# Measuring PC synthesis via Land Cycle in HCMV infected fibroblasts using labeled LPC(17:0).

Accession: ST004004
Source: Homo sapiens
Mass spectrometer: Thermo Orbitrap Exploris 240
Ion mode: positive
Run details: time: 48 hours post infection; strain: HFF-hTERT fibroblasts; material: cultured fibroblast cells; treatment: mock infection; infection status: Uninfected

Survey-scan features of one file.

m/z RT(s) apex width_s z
767.7462 834 5.5e4 5 -
1099.0356 836 5.6e4 7 -
976.9256 838 7.2e4 8 1
1061.0197 838 5.8e4 5 1
1433.2620 838 5.3e4 11 -
1004.9928 838 5.2e4 6 1
924.8721 839 7.7e4 4 1
920.8988 839 5.9e4 7 -
1240.3442 840 7.8e4 5 2
950.8886 841 1.5e5 4 1
1087.0354 841 7.8e4 5 -
768.7068 841 6.0e4 35 -
1431.2525 842 9.3e4 16 1
1034.9831 842 8.5e4 3 1
946.9146 842 7.1e4 7 1
1003.9447 842 6.6e4 7 -
1031.0091 843 5.0e4 7 1
1002.9410 843 6.3e4 7 -
759.6982 844 2.1e5 4 1
838.8361 844 1.6e5 4 1
754.7427 844 1.2e5 4 -
864.8518 846 5.3e5 5 1
369.3515 846 3.8e5 5 1
850.8361 846 9.3e4 5 1
780.7583 847 5.8e5 5 1
785.7136 847 5.4e5 5 1
801.6875 847 8.3e4 5 1
964.9260 847 5.8e4 5 1
822.8053 848 5.7e4 4 1
1276.8539 848 5.5e4 3 2
934.9142 849 5.4e4 5 -
990.9415 850 1.1e5 8 1
1075.0353 850 6.1e4 6 1
1016.9567 852 9.6e4 8 1
1457.2715 852 7.2e4 16 1
1102.0541 853 5.1e4 6 -
1314.3629 856 7.5e4 5 2
948.9305 860 5.3e4 5 -
904.8315 861 1.0e5 32 -
1351.3726 862 8.7e4 4 2
1281.0519 867 2.5e5 5 1
760.5844 868 2.8e5 6 -
1365.1457 868 8.3e4 4 1
1286.0073 868 6.3e4 3 1
1390.3802 869 7.0e4 7 2
369.3516 869 6.5e4 7 -
787.7293 870 1.1e5 5 1
866.8676 870 1.0e5 5 1
782.7741 870 7.5e4 3 -
1388.3825 870 5.5e4 3 2
531.4622 876 8.4e4 261 -
1426.8894 876 9.4e4 4 1
1425.3909 876 6.7e4 4 1
665.4599 882 5.9e4 39 -
1263.1869 883 1.2e5 4 1
1462.3999 883 5.2e4 3 2
1499.4101 890 5.9e4 4 -
904.8300 894 6.8e4 7 -
1539.4184 894 5.3e4 4 -
760.5842 895 6.9e4 4 -
209.1172 897 5.7e5 27 -
1573.9288 900 6.0e4 3 2
904.8295 902 6.7e4 5 -
209.1172 903 5.2e5 4 -
1611.9369 906 7.7e4 3 1
1612.4389 906 5.9e4 4 -
1331.2494 909 2.1e5 5 1
878.8168 917 7.8e4 11 -
209.1172 917 6.2e5 21 -
517.4466 921 1.1e5 304 -
1724.4657 921 5.1e4 4 -
1723.9651 921 5.1e4 4 -
904.8323 925 1.0e5 12 -
1759.4775 925 5.7e4 3 2
1760.9742 926 5.7e4 3 -
962.9090 926 5.4e4 43 -
968.8626 926 5.3e4 29 -
1761.4747 926 5.1e4 3 -
1399.3123 933 8.1e4 4 1
576.4173 935 5.1e4 41 -
209.1171 937 5.8e5 9 -
209.1172 944 6.3e5 21 -
492.4254 954 7.9e4 266 -
485.3877 956 5.1e4 31 -
970.8782 963 4.9e4 48 -
209.1172 964 6.2e5 12 -
741.6791 964 5.0e4 98 -
209.1172 975 6.1e5 7 -
878.8151 978 6.1e4 4 -
497.3815 980 1.2e5 281 1
879.7401 984 7.3e4 77 -
904.8318 985 8.0e4 16 -
209.1172 988 6.6e5 12 -
685.4350 988 6.2e4 90 -
930.8470 989 5.3e4 29 -
918.8468 989 4.9e4 30 -
966.8471 990 5.2e4 35 -
878.8162 993 9.4e4 12 -
210.1205 994 1.1e5 425 -
665.5691 994 6.0e4 219 -
573.4916 994 6.0e4 28 -
988.9238 996 6.9e4 13 -
453.2247 998 2.2e5 475 -
904.8306 998 6.5e4 7 -
288.2896 998 5.1e4 4 -
461.3090 999 7.0e4 21 -
690.4992 1001 5.2e4 81 -
214.2165 1003 4.9e4 49 -
878.8154 1005 6.8e4 7 -
565.4344 1006 5.6e4 205 -
526.4311 1006 5.3e4 132 -
221.1172 1010 8.6e4 231 -
469.2195 1010 1.9e5 433 -
756.6976 1012 5.5e4 100 -
527.3196 1013 8.9e4 33 -
895.7563 1016 7.0e4 100 -
427.1726 1017 3.2e5 404 -
423.2142 1021 6.3e5 581 -
978.8471 1021 6.2e4 38 -
381.2975 1022 1.0e5 267 -
559.4930 1022 9.2e4 252 -
752.3995 1023 5.1e4 55 -
424.2175 1024 1.7e5 507 -
498.3999 1024 1.6e5 428 -
835.2375 1024 5.1e4 406 -
550.3526 1025 2.0e5 464 -
573.4400 1025 7.2e4 94 -
700.6354 1026 1.3e5 253 -
878.8158 1026 7.3e4 20 -
657.5854 1027 1.7e5 352 -
904.8319 1027 7.9e4 34 -
543.4295 1027 6.2e4 34 -
490.2279 1028 2.7e5 439 -
560.4792 1028 9.7e4 271 -
726.3688 1028 6.8e4 162 -
454.2281 1028 6.6e4 108 -
499.1832 1028 6.7e4 100 -
258.2701 1029 8.8e4 133 -
426.3425 1029 6.0e4 126 -
466.1447 1033 7.1e4 128 -
569.3664 1033 1.9e5 354 -
409.1621 1033 1.7e5 386 1
630.5572 1033 5.6e4 81 -
532.4479 1034 5.4e4 180 -
471.2141 1036 2.6e5 470 -
419.2428 1037 1.8e5 510 -
548.3581 1037 8.4e4 362 1
457.1987 1037 6.7e4 53 -
349.2947 1037 5.9e4 8 -
757.3549 1037 5.4e4 75 -
683.3184 1038 1.7e5 348 -
472.2174 1038 9.6e4 368 -
751.5610 1038 7.7e4 34 -
676.5561 1038 5.7e4 103 -
390.2276 1038 5.1e4 191 -
642.3422 1039 8.9e4 276 -
904.8309 1039 6.8e4 17 -
611.4132 1039 5.7e4 143 -
428.1760 1041 9.8e4 232 -
286.3015 1042 9.8e4 183 -
341.1746 1042 5.0e4 170 -
442.2280 1043 3.6e5 461 -
420.3447 1044 8.4e4 293 -
773.3651 1045 5.3e4 121 -
520.4359 1048 1.3e5 149 -
443.2312 1048 7.7e4 26 -
989.9285 1048 5.3e4 64 -
531.2716 1049 1.8e5 442 1
372.3472 1050 6.5e4 62 -
906.7586 1050 5.6e4 72 -
668.5820 1050 5.1e4 221 -
684.3218 1051 9.3e4 163 -
312.3260 1051 7.0e4 361 -
728.6667 1052 9.2e4 119 -
568.3630 1052 4.3e5 425 -
484.2751 1052 9.3e4 310 -
579.2714 1052 7.0e4 160 -
382.1706 1054 1.7e5 420 -
413.1931 1054 5.6e4 77 -
562.4100 1055 2.7e5 383 -
279.1590 1055 1.8e5 582 -
526.2022 1055 1.3e5 178 1
422.2173 1056 1.9e5 479 -
586.4524 1056 1.8e5 585 -
767.4119 1056 6.5e4 64 1
400.1811 1056 5.5e5 443 -
441.1883 1056 7.1e4 63 -
358.3679 1060 9.9e4 268 -
282.2790 1061 6.0e4 88 -
366.3730 1062 9.8e4 384 -
395.2257 1063 3.3e5 442 -
467.1652 1063 1.1e5 220 -
707.3545 1063 6.4e4 60 -
359.2046 1064 2.5e5 669 -
295.1903 1064 5.9e4 82 -
904.8317 1066 7.6e4 40 -
398.3628 1067 2.9e5 502 -
460.3057 1067 2.0e5 418 -
464.2642 1067 1.6e5 337 -
457.1363 1067 1.1e5 162 1
517.2195 1067 7.9e4 126 -
576.4174 1067 5.7e4 103 -
786.4930 1067 5.1e4 93 -
483.2716 1068 4.2e5 514 -
484.1553 1068 2.0e5 231 -
461.2896 1068 5.4e4 123 -
631.4817 1069 5.5e4 154 -
478.3162 1071 6.4e5 599 -
838.7844 1071 5.0e4 126 -
725.3653 1072 1.4e5 369 -
660.3528 1072 7.9e4 102 -
678.3631 1072 7.2e4 150 1
491.2310 1072 5.9e4 37 -
495.2717 1072 5.3e4 23 -
485.1587 1075 4.9e4 188 -
502.3526 1075 3.6e5 421 -
488.3369 1075 9.7e4 226 -
520.3631 1076 4.8e5 411 -
448.2693 1076 1.3e5 394 -
454.3738 1076 1.1e5 346 -
258.2701 1076 8.5e4 24 -
503.4135 1076 6.2e4 278 -
399.3378 1076 5.0e4 150 -
660.5922 1076 5.0e4 196 -
532.3631 1077 6.9e4 169 -
478.3890 1078 5.5e5 536 -
377.1959 1078 1.5e5 333 -
713.6478 1078 8.4e4 79 -
811.7569 1078 6.5e4 41 -
521.4393 1078 5.7e4 45 -
963.9129 1078 5.1e4 53 -
231.0062 1078 5.1e4 245 -
970.8783 1078 5.0e4 68 1
419.2621 1079 1.6e5 393 -
750.5577 1079 1.3e5 352 -
685.6165 1079 1.3e5 291 -
488.3006 1079 9.1e4 211 -
756.6976 1079 5.8e4 21 -
493.2584 1079 7.3e4 236 -
412.1885 1079 7.1e4 75 -
420.3189 1080 5.3e4 121 -
568.2490 1080 4.9e4 102 -
804.5034 1082 5.2e4 21 -
485.2724 1083 2.0e5 437 -
440.3581 1084 1.2e5 497 -
574.2021 1084 6.0e4 66 -
572.4882 1084 1.4e5 319 -
629.5541 1088 2.0e5 387 -
551.3561 1088 8.0e4 263 -
405.2101 1089 9.1e4 392 -
521.3665 1091 1.5e5 370 -
484.2691 1092 6.0e5 610 -
574.3160 1092 7.9e4 245 -
617.4661 1092 6.3e4 114 -
763.7277 1092 5.0e4 110 -
506.3111 1093 6.3e4 103 -
423.2205 1093 6.3e4 4 -
741.6790 1095 5.6e4 13 -
437.2726 1096 2.4e5 518 -
479.3196 1096 1.8e5 495 1
503.3559 1096 1.3e5 400 -
962.9098 1096 8.2e4 8 -
335.2791 1096 7.3e4 294 -
904.8303 1096 6.9e4 3 -
529.4140 1096 5.7e4 114 -
404.2068 1097 3.0e5 510 -
526.3162 1097 2.5e5 571 -
251.1641 1097 1.7e5 364 -
563.4142 1097 9.8e4 216 -
467.2620 1097 9.3e4 307 -
512.2642 1097 7.1e4 21 -
658.4098 1098 5.6e4 125 -
451.3610 1098 9.2e4 361 -
904.8315 1098 7.5e4 14 -
762.4566 1099 6.4e4 119 -
431.2428 1103 7.5e4 153 -
302.3052 1103 6.3e4 207 -
450.3577 1105 2.6e5 630 -
371.3155 1105 7.3e4 90 -
465.2675 1106 5.1e4 140 -
420.2461 1110 6.1e4 128 -
979.8506 1112 5.1e4 164 -
663.6112 1112 5.7e4 264 -
601.5231 1113 1.2e5 341 -
401.1845 1114 6.9e4 28 -
470.2229 1114 6.7e4 163 -
610.4099 1116 1.3e5 276 -
442.2951 1116 9.8e4 401 -
904.8301 1116 6.2e4 7 -
702.3995 1116 7.6e4 51 -
377.2151 1123 2.7e5 586 -
485.3877 1125 5.6e4 150 -
666.3115 1126 4.9e4 120 -
464.3733 1128 1.2e5 388 -
665.3081 1128 9.7e4 213 -
904.8314 1128 6.6e4 34 -
593.4658 1130 5.1e4 103 -
209.2012 1131 7.7e4 316 -
626.2328 1131 5.0e4 81 -
506.3474 1139 8.7e4 193 -
554.3474 1139 8.5e4 138 -
394.1780 1142 5.1e4 112 -
410.1655 1144 4.9e4 72 -
516.3318 1145 1.1e5 247 -
465.3767 1150 5.1e4 64 -
904.8304 1155 6.7e4 16 -
396.3320 1156 1.1e5 305 -
490.3890 1157 6.5e4 76 -
479.3923 1163 1.8e5 476 1
494.4113 1163 1.3e5 480 -
906.7588 1164 5.2e4 16 2
587.4556 1168 6.3e4 281 -
878.8164 1170 6.6e4 61 -
288.2896 1172 4.9e4 149 -
341.2685 1177 8.9e4 350 -
258.2701 1177 8.3e4 53 -
535.3968 1178 3.6e5 577 -
558.4210 1181 1.0e5 380 -
962.9085 1181 5.3e4 41 -
904.8317 1181 6.3e4 26 -
602.4472 1186 9.3e4 213 -
963.9128 1186 5.2e4 15 -
306.2766 1186 1.5e5 565 -
209.1172 1192 6.5e5 12 -
988.9227 1194 5.5e4 70 -
209.1172 1196 6.1e5 5 -
258.2701 1200 8.2e4 51 -
535.1525 1202 6.5e4 44 -
768.7066 1202 5.9e4 46 -
214.2165 1202 4.9e4 112 -
353.2661 1204 7.8e4 156 -
626.2329 1207 5.5e4 46 -
357.3183 1209 8.6e4 252 -
396.3472 1209 5.4e4 111 -
766.5801 1211 5.8e4 30 -
904.8314 1212 8.0e4 63 -
542.4261 1223 1.8e5 544 -
225.1961 1223 8.3e4 262 -
640.5507 1223 5.4e4 72 -
878.8165 1223 6.9e4 26 -
661.4924 1223 6.2e4 69 -
410.3476 1224 8.4e4 253 -
548.3945 1228 5.6e4 46 -
212.2009 1230 5.6e4 17 -
918.8467 1237 5.2e4 27 -
878.8166 1238 6.7e4 34 -
536.4001 1242 1.4e5 429 -
703.5841 1242 7.1e4 86 -
258.2701 1243 8.2e4 23 -
414.2695 1246 2.6e5 762 -
484.3843 1251 1.5e5 436 -
704.5149 1256 9.7e4 277 -
675.5076 1256 5.4e4 24 -
228.2321 1258 5.4e4 201 -
209.1171 1260 6.2e5 3 -
902.7274 1260 5.3e4 91 -
720.4101 1261 6.5e4 148 -
507.3654 1265 8.7e4 474 -
904.8310 1265 5.7e4 14 -
968.8626 1266 4.9e4 22 -
465.3768 1270 4.9e4 105 -
417.1439 1279 9.2e4 45 -
447.3468 1279 4.9e4 16 -
285.1539 1283 5.5e4 151 -
393.2912 1285 9.2e4 139 -
513.8425 1288 1.0e5 79 -
258.2701 1295 8.3e4 53 -
685.4350 1297 5.5e4 117 -
904.8315 1298 5.9e4 40 -
988.9234 1302 6.0e4 28 -
363.1566 1302 1.6e5 561 -
690.4993 1303 4.9e4 33 -
660.4890 1305 1.4e5 502 -
474.0711 1306 1.6e5 199 1
674.5043 1306 1.3e5 475 -
572.4366 1308 2.0e5 614 -
528.4107 1308 1.9e5 558 -
274.2740 1308 1.6e5 584 1
435.3217 1308 1.2e5 7 1
585.4837 1308 1.0e5 5 -
613.5146 1308 9.1e4 4 -
445.2697 1308 8.3e4 12 -
470.3687 1308 7.7e4 119 -
641.5459 1308 7.2e4 4 -
646.4733 1308 6.8e4 149 1
557.4525 1308 5.4e4 15 -
379.0137 1308 5.3e4 38 -
774.6004 1309 3.3e5 3 -
760.5844 1309 2.8e5 2 -
779.6314 1309 2.6e5 3 -
616.4627 1309 1.9e5 623 -
630.4783 1309 1.5e5 484 -
514.3949 1309 1.1e5 95 -
718.5305 1309 8.2e4 67 -
748.5411 1309 6.3e4 7 -
476.3065 1309 5.8e4 4 -
946.8783 1309 5.4e4 7 -
543.3403 1309 5.0e4 6 2
876.5302 1309 5.0e4 7 -
882.7588 1309 4.9e4 44 -
